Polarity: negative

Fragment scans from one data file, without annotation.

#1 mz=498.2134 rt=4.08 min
```
498.2135: 100.0
```

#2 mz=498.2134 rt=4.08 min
```
209.0820: 74.5
219.0538: 16.7
429.1429: 18.8
498.2132: 100.0
```

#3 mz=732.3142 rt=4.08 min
```
732.3143: 100.0
```

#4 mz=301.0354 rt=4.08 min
```
301.0355: 100.0
```

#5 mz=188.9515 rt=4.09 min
```
79.9574: 4.9
188.9517: 100.0
```

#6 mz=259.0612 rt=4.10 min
```
259.0612: 100.0
```

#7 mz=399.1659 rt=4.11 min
```
399.1659: 100.0
```

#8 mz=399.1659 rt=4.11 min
```
337.1088: 54.2
399.1690: 100.0
```

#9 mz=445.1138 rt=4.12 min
```
445.1138: 100.0
```

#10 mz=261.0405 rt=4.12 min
```
261.0405: 100.0
```

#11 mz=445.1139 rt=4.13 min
```
127.0037: 5.2
445.1139: 100.0
```

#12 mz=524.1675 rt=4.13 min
```
524.1675: 100.0
```

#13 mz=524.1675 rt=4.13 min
```
188.0718: 4.1
202.0788: 10.2
306.1133: 4.1
321.1256: 8.8
389.1138: 4.5
447.1439: 12.5
448.1515: 6.0
465.1539: 9.2
480.1787: 5.0
524.1678: 100.0
```

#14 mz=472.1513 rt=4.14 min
```
202.0788: 3.3
359.0909: 10.6
428.1614: 100.0
429.1642: 6.2
472.1508: 11.0
```

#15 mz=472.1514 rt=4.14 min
```
359.0912: 13.7
428.1618: 100.0
429.1646: 5.8
```

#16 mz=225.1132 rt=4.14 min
```
225.1132: 100.0
```

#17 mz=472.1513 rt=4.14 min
```
472.1513: 100.0
```

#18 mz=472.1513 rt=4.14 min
```
202.0788: 3.1
359.0911: 10.7
428.1618: 100.0
429.1646: 6.3
472.1516: 13.3
```

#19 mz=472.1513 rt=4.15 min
```
202.0788: 11.2
359.0912: 15.5
428.1614: 100.0
```

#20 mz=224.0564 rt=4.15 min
```
221.0667: 11.6
224.0564: 100.0
```

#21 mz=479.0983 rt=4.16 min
```
479.0983: 100.0
```

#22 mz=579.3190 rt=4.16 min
```
579.3190: 100.0
```

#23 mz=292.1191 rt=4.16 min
```
292.1191: 100.0
```

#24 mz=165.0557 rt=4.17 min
```
44.9982: 15.9
165.0558: 100.0
```

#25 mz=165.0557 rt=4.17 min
```
163.0611: 10.2
165.0557: 100.0
```

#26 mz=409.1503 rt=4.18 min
```
409.1503: 100.0
```

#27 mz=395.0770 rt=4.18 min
```
351.0869: 100.0
```

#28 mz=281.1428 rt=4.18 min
```
281.1428: 100.0
```

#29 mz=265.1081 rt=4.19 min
```
265.1081: 100.0
```

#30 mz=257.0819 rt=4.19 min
```
257.0819: 100.0
```
